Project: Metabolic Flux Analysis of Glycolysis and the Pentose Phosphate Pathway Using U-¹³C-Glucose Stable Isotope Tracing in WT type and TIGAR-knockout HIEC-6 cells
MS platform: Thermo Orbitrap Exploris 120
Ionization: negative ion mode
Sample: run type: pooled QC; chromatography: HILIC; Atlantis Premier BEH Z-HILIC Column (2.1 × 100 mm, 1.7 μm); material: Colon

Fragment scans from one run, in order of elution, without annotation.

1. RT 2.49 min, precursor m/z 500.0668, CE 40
Vs (> 50 %)	202.079 / 203.086
S (15–50 %)	201.072
M (4–15 %)	119.906 / 165.912 / 202.056 / 295.978
W (≤ 4 %)	249.974

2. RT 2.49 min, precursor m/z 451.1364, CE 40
Vs (> 50 %)	202.079 / 203.086
S (15–50 %)	91.914 / 201.072 / 220.993 / 225.065 / 276.034 / 391.094
M (4–15 %)	85.945 / 130.066 / 130.088 / 132.012 / 146.956 / 174.987 / 177.004 / 213.995 / 216.011 / 239.005 / 320.025
W (≤ 4 %)	77.018 / 117.917 / 135.904 / 142.067 / 152.086 / 189.021 / 202.056 / 215.002 / 260.001

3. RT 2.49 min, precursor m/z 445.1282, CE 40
Vs (> 50 %)	202.079 / 203.086
S (15–50 %)	201.071
M (4–15 %)	202.056 / 241.040
W (≤ 4 %)	62.929 / 102.893 / 116.051

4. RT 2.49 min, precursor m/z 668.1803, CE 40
Vs (> 50 %)	202.079 / 203.086
S (15–50 %)	201.072
M (4–15 %)	464.092
W (≤ 4 %)	68.038 / 83.116 / 215.005 / 394.253 / 586.125

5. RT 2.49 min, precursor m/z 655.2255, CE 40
Vs (> 50 %)	202.079 / 203.086
S (15–50 %)	201.071
M (4–15 %)	225.066 / 429.154
W (≤ 4 %)	88.967 / 451.140

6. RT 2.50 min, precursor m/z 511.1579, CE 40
Vs (> 50 %)	202.079 / 203.086
S (15–50 %)	201.071
M (4–15 %)	202.056 / 225.064
W (≤ 4 %)	150.105 / 202.978 / 229.205

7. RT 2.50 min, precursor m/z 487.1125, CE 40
Vs (> 50 %)	202.079 / 203.087
S (15–50 %)	201.072
M (4–15 %)	203.050 / 261.042
W (≤ 4 %)	157.905 / 186.958 / 219.082 / 225.064 / 462.760

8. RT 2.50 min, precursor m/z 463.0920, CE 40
Vs (> 50 %)	202.079 / 203.086
S (15–50 %)	201.072
M (4–15 %)	202.103
W (≤ 4 %)	61.989 / 66.937 / 176.064 / 202.053 / 212.997 / 232.091 / 394.123

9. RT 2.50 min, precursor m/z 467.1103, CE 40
Vs (> 50 %)	202.079 / 203.087
S (15–50 %)	201.072
M (4–15 %)	225.066
W (≤ 4 %)	178.198 / 241.040 / 463.247

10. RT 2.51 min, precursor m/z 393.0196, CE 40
Vs (> 50 %)	202.079 / 203.086
S (15–50 %)	201.071
W (≤ 4 %)	54.937 / 293.987

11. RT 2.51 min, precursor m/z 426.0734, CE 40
Vs (> 50 %)	202.079 / 203.087
S (15–50 %)	201.071
W (≤ 4 %)	51.936 / 203.052 / 206.888 / 219.083

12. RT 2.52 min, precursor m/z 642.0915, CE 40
Vs (> 50 %)	202.079 / 203.087
S (15–50 %)	201.071
W (≤ 4 %)	90.949 / 94.997 / 133.013 / 203.049 / 437.769 / 544.070 / 601.856

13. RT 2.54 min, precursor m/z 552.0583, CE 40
Vs (> 50 %)	202.079 / 203.087
S (15–50 %)	201.072
W (≤ 4 %)	253.220 / 266.980

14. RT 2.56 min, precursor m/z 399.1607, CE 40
Vs (> 50 %)	202.079 / 203.087
S (15–50 %)	201.071
M (4–15 %)	59.014 / 232.056 / 234.976 / 335.164
W (≤ 4 %)	61.981 / 87.027 / 89.026 / 193.987 / 203.052 / 286.047 / 300.701 / 331.960

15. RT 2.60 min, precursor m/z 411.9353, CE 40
Vs (> 50 %)	202.079 / 203.087
S (15–50 %)	201.072
M (4–15 %)	59.014
W (≤ 4 %)	82.071 / 129.881 / 148.922 / 153.922 / 203.051 / 235.974

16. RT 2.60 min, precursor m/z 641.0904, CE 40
Vs (> 50 %)	202.079 / 203.087
S (15–50 %)	201.072
W (≤ 4 %)	50.058 / 94.997 / 202.058 / 202.980 / 454.439

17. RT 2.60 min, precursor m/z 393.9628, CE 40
Vs (> 50 %)	202.079 / 203.087
S (15–50 %)	201.071
M (4–15 %)	59.014 / 217.004
W (≤ 4 %)	195.943 / 219.080 / 352.794

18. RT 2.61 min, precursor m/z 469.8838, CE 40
Vs (> 50 %)	202.079 / 203.087
S (15–50 %)	201.071
M (4–15 %)	346.870
W (≤ 4 %)	149.919 / 219.081 / 302.877 / 364.885 / 388.260

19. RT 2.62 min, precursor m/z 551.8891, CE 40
Vs (> 50 %)	202.079 / 203.087
S (15–50 %)	201.072
W (≤ 4 %)	201.032 / 203.052 / 363.705 / 368.900 / 399.962

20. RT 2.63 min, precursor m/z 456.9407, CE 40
Vs (> 50 %)	202.079 / 203.087
S (15–50 %)	201.072
W (≤ 4 %)	57.028 / 185.963 / 202.977 / 211.930 / 219.082 / 279.196

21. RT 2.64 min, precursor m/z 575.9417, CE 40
Vs (> 50 %)	202.079 / 203.087
S (15–50 %)	201.072
W (≤ 4 %)	59.014 / 78.096 / 202.058 / 202.149 / 202.978 / 272.813 / 517.483

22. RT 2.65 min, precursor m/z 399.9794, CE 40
Vs (> 50 %)	202.079 / 203.087
S (15–50 %)	201.072
M (4–15 %)	59.014 / 235.975
W (≤ 4 %)	219.083 / 256.123

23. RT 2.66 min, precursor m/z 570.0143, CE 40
Vs (> 50 %)	202.079 / 203.087
S (15–50 %)	201.072
W (≤ 4 %)	68.956 / 201.050 / 202.979 / 219.082 / 282.993 / 378.200

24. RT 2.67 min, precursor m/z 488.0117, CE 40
Vs (> 50 %)	202.079 / 203.087
S (15–50 %)	201.071
W (≤ 4 %)	59.014 / 101.115 / 163.123 / 202.978 / 219.083 / 263.986 / 407.921 / 476.355

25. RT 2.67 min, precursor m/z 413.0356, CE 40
Vs (> 50 %)	202.079 / 203.087
S (15–50 %)	201.072
M (4–15 %)	59.014 / 104.932 / 148.044 / 205.980 / 237.952 / 292.994 / 294.002 / 353.012
W (≤ 4 %)	202.058 / 203.050 / 204.972 / 235.973 / 278.977 / 329.749

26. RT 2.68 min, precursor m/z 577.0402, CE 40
Vs (> 50 %)	202.079 / 203.087
S (15–50 %)	201.071
W (≤ 4 %)	56.017 / 148.044 / 203.051 / 240.103 / 261.740 / 372.024

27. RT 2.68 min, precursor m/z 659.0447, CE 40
Vs (> 50 %)	202.079 / 203.087
S (15–50 %)	201.071
M (4–15 %)	148.045 / 202.056
W (≤ 4 %)	92.123 / 111.858 / 296.883 / 414.034

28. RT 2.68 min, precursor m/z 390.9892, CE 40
Vs (> 50 %)	202.079 / 203.087
S (15–50 %)	125.875 / 141.896 / 181.926 / 182.926 / 201.071 / 240.938 / 241.939
M (4–15 %)	119.906 / 126.873 / 139.890 / 202.103 / 258.950 / 259.952 / 390.991
W (≤ 4 %)	51.056 / 54.986 / 67.906 / 93.903 / 109.145 / 118.099 / 135.938 / 136.935

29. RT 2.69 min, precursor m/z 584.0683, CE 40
Vs (> 50 %)	202.079 / 203.087
S (15–50 %)	201.072
M (4–15 %)	148.044 / 372.022 / 414.030 / 503.063
W (≤ 4 %)	75.916 / 159.179 / 202.978 / 203.027 / 204.821 / 205.970 / 252.964 / 279.976 / 282.995 / 295.000 / 354.013 / 490.687

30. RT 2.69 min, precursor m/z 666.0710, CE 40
Vs (> 50 %)	202.079 / 203.087
S (15–50 %)	201.072
M (4–15 %)	148.044 / 372.023 / 503.069
W (≤ 4 %)	84.954 / 108.877 / 240.152 / 241.912 / 266.958 / 319.077 / 353.027 / 353.087 / 413.932 / 414.033

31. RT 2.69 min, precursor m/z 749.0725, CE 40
Vs (> 50 %)	202.079 / 203.087
S (15–50 %)	201.071
M (4–15 %)	148.044
W (≤ 4 %)	144.041 / 192.977 / 319.078 / 414.036 / 415.701 / 503.068

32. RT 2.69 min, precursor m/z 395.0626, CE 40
Vs (> 50 %)	202.079 / 203.087
S (15–50 %)	201.072 / 395.063
M (4–15 %)	148.044 / 245.934
W (≤ 4 %)	72.009 / 72.879 / 84.030 / 202.053 / 203.051 / 263.947 / 265.910

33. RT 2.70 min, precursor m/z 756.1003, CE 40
Vs (> 50 %)	202.079 / 203.087
S (15–50 %)	201.072
M (4–15 %)	503.064
W (≤ 4 %)	130.171 / 149.023 / 319.078

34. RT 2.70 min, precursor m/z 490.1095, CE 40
Vs (> 50 %)	202.079 / 203.087
S (15–50 %)	201.072
M (4–15 %)	148.044 / 319.077
W (≤ 4 %)	64.031 / 202.056 / 202.229 / 219.083 / 436.932

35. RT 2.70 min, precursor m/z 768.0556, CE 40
Vs (> 50 %)	202.079 / 203.087
S (15–50 %)	201.071
W (≤ 4 %)	239.861 / 241.296 / 371.929 / 381.750 / 549.108

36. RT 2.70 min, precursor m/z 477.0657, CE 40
Vs (> 50 %)	202.079 / 203.087
S (15–50 %)	201.072
M (4–15 %)	306.033 / 395.063
W (≤ 4 %)	148.044 / 180.179 / 202.058 / 319.287 / 387.151

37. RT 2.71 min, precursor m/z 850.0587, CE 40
Vs (> 50 %)	202.079 / 203.087
S (15–50 %)	201.071
M (4–15 %)	202.103
W (≤ 4 %)	66.887 / 116.919 / 219.079 / 279.977 / 302.841 / 374.440

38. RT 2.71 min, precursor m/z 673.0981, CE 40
Vs (> 50 %)	202.079 / 203.087
S (15–50 %)	201.071
W (≤ 4 %)	114.068 / 202.041 / 202.977 / 219.081 / 394.236 / 503.062

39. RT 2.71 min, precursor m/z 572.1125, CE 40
Vs (> 50 %)	202.079 / 203.087
S (15–50 %)	201.071
M (4–15 %)	148.044 / 319.077

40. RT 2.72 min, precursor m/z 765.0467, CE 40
Vs (> 50 %)	202.079 / 203.087
S (15–50 %)	201.071
W (≤ 4 %)	69.091 / 183.163 / 367.022 / 414.034
